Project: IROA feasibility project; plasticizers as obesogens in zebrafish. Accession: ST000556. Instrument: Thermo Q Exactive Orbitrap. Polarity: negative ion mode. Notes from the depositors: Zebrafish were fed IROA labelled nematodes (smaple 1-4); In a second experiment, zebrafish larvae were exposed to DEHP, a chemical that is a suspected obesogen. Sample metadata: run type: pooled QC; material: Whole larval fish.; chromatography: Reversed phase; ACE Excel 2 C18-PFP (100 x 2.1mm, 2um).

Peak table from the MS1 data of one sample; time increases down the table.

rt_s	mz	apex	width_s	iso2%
115	296.953	2.9e4	1	-
115	318.962	1.4e5	3	-
115	92.007	7.5e4	166	-
115	265.026	3.6e4	3	-
115	191.295	1.4e5	2	-
115	324.979	1.0e5	3	-
115	430.939	4.5e4	3	-
115	280.989	1.3e5	3	-
115	414.975	6.5e4	3	-
115	216.020	3.8e4	4	-
115	342.960	3.7e4	3	-
115	223.036	2.0e4	1	-
116	322.972	3.2e4	2	-
116	305.002	3.1e4	2	-
116	436.956	2.3e4	1	-
116	162.989	2.2e4	2	-
117	264.943	1.7e4	2	-
117	386.949	1.6e4	3	-
117	117.114	1.5e4	2	-
117	88.902	8.5e4	2	-
117	93.008	3.6e4	256	-
117	298.916	2.6e4	6	-
117	160.842	1.8e4	2	-
117	162.839	1.9e4	2	-
118	278.980	3.8e4	9	-
118	231.978	2.3e4	2	-
118	232.974	7.4e4	16	-
118	308.930	1.6e4	4	-
118	146.009	1.6e4	3	-
118	127.015	1.5e4	3	-
118	352.930	1.5e4	2	-
118	204.980	5.0e4	15	-
119	132.995	4.3e4	16	-
119	221.941	3.1e4	16	-
119	137.036	1.7e4	1	-
119	100.988	8.6e4	9	-
120	180.999	1.9e4	2	-
121	88.967	1.2e5	1	-
121	144.945	1.9e4	3	-
121	112.989	1.9e4	2	-
121	197.940	1.5e4	2	-
122	246.970	1.9e4	7	-
122	136.932	1.7e4	2	-
122	164.927	8.6e4	16	-
122	130.014	3.5e4	62	-
122	117.019	1.9e4	4	-
122	218.960	2.9e4	2	-
123	222.936	2.6e4	10	-
123	263.939	1.8e4	5	-
123	302.898	2.1e4	7	-
123	374.912	2.1e4	3	-
123	115.015	2.4e4	9	-
124	148.944	1.9e4	7	-
124	322.898	5.1e4	16	-
124	286.933	1.8e4	2	-
124	203.983	1.5e4	2	-
124	242.906	1.7e4	3	-
125	88.901	1.3e5	1	-
125	160.918	2.0e4	3	-
125	307.928	4.9e4	16	-
125	256.955	4.2e4	16	-
125	114.984	1.5e4	4	-
125	184.970	2.3e4	16	-
126	268.953	2.7e4	11	-
126	226.928	1.7e4	2	-
126	212.966	1.5e4	2	-
126	328.907	2.5e4	15	-
127	530.879	2.1e4	5	-
127	318.829	1.9e4	3	-
127	117.115	1.6e4	1	-
127	208.917	2.5e4	15	-
127	229.963	1.6e4	1	-
127	89.076	1.4e5	2	-
127	88.901	1.3e5	1	-
127	166.924	2.7e4	15	-
127	211.981	2.0e4	2	-
127	100.988	7.7e4	5	-
127	290.933	2.0e4	3	-
128	238.877	2.4e4	5	-
128	111.973	3.1e4	16	-
128	330.922	1.9e4	3	-
128	446.898	1.6e4	2	-
129	312.895	2.9e4	16	-
129	340.937	2.0e4	14	-
129	120.002	2.2e4	5	-
129	424.921	4.2e4	16	-
129	310.931	2.5e4	3	-
129	440.885	1.6e4	2	-
130	144.975	2.8e4	15	-
130	313.945	1.5e4	8	-
130	88.966	1.2e5	1	-
130	138.964	4.5e4	16	-
130	232.914	1.5e4	12	-
131	144.992	1.7e4	2	-
131	299.858	1.6e4	1	-
131	104.953	2.4e4	18	-
131	227.020	2.6e4	2	-
131	308.915	2.5e4	4	-
132	147.030	3.5e4	3	-
132	114.989	1.8e4	5	-
132	112.989	2.5e4	2	-
132	78.958	2.2e4	2	-
132	151.043	2.0e4	2	-
132	219.893	2.7e4	2	-
132	263.001	2.2e4	3	-
132	300.951	1.7e4	2	-
133	240.928	1.0e5	259	-
133	103.014	6.9e4	43	-
133	83.024	5.5e4	47	-
133	166.966	2.5e4	3	-
133	165.243	2.4e4	1	-
133	157.979	1.9e4	14	-
133	101.007	1.8e4	5	-
133	196.941	1.8e4	4	-
133	125.994	1.5e4	3	-
133	246.990	6.2e4	4	-
133	256.021	2.0e4	2	-
133	74.990	1.7e4	3	-
133	188.999	1.6e4	3	-
133	164.799	1.5e4	3	-
133	313.037	1.5e4	2	-
133	287.063	8.9e4	2	-
133	91.022	4.5e4	3	-
133	178.977	4.2e4	19	-
133	156.994	2.3e4	2	-
133	388.976	1.8e4	2	-
133	206.972	1.6e4	4	-
133	168.981	1.5e5	4	-
133	75.008	8.4e4	5	-
133	133.014	8.3e4	6	-
133	257.052	7.7e4	2	-
133	90.985	2.8e4	4	-
133	222.958	2.7e4	2	-
133	187.004	2.6e4	4	-
133	79.957	2.2e4	2	-
133	98.955	2.0e4	4	-
133	247.023	1.9e4	1	-
133	208.937	1.9e4	4	-
133	156.981	1.7e4	4	-
133	179.002	1.0e5	3	-
133	77.006	8.5e4	3	-
133	103.003	7.4e4	6	-
133	125.950	7.0e4	4	-
133	203.000	6.7e4	3	-
133	140.986	6.5e4	5	-
133	94.980	5.2e4	4	-
133	294.980	5.1e4	4	-
133	89.024	3.7e4	8	-
133	148.991	3.5e4	3	-
133	237.002	2.9e4	3	-
133	237.025	2.5e4	3	-
133	277.033	2.4e4	3	-
133	191.002	2.3e4	3	-
133	103.040	2.2e4	3	-
133	102.019	1.8e4	5	-
133	308.960	1.8e4	2	-
133	279.031	1.7e4	1	-
133	144.030	1.6e4	4	-
133	130.998	1.5e4	4	-
134	105.019	1.2e5	4	-
134	209.012	1.1e5	4	-
134	194.927	1.1e5	3	-
134	163.007	9.2e4	4	-
134	198.074	6.8e4	3	-
134	147.012	4.6e4	3	-
134	260.046	4.5e4	3	-
134	382.960	4.3e4	4	-
134	152.986	3.8e4	4	-
134	126.987	3.5e4	3	-
134	331.053	2.9e4	2	-
134	246.944	2.8e4	20	-
134	272.972	2.4e4	4	-
134	106.980	2.2e4	4	-
134	264.969	2.0e4	2	-
134	92.025	1.9e4	2	-
134	214.950	1.8e4	2	-
134	153.982	1.6e4	2	-
134	248.974	1.5e4	4	-
134	352.950	1.5e4	4	-
134	193.017	7.1e4	4	-
134	338.971	4.4e4	4	-
134	95.952	3.2e4	3	-
134	110.992	3.1e4	3	-
134	199.028	2.9e4	4	-
134	112.955	2.8e4	3	-
134	226.928	2.6e4	2	-
134	243.036	2.2e4	3	-
134	298.934	2.0e4	3	-
134	241.021	1.9e4	1	-
134	80.965	1.8e4	2	-
134	119.017	3.4e4	3	-
134	156.962	2.9e4	16	-
134	82.971	2.3e4	2	-
134	118.980	1.9e4	3	-
134	150.983	1.6e4	4	-
134	103.022	7.2e4	4	-
134	80.974	3.8e4	8	-
134	128.035	1.7e4	7	-
134	231.931	1.6e4	1	-
134	150.023	1.6e4	3	-
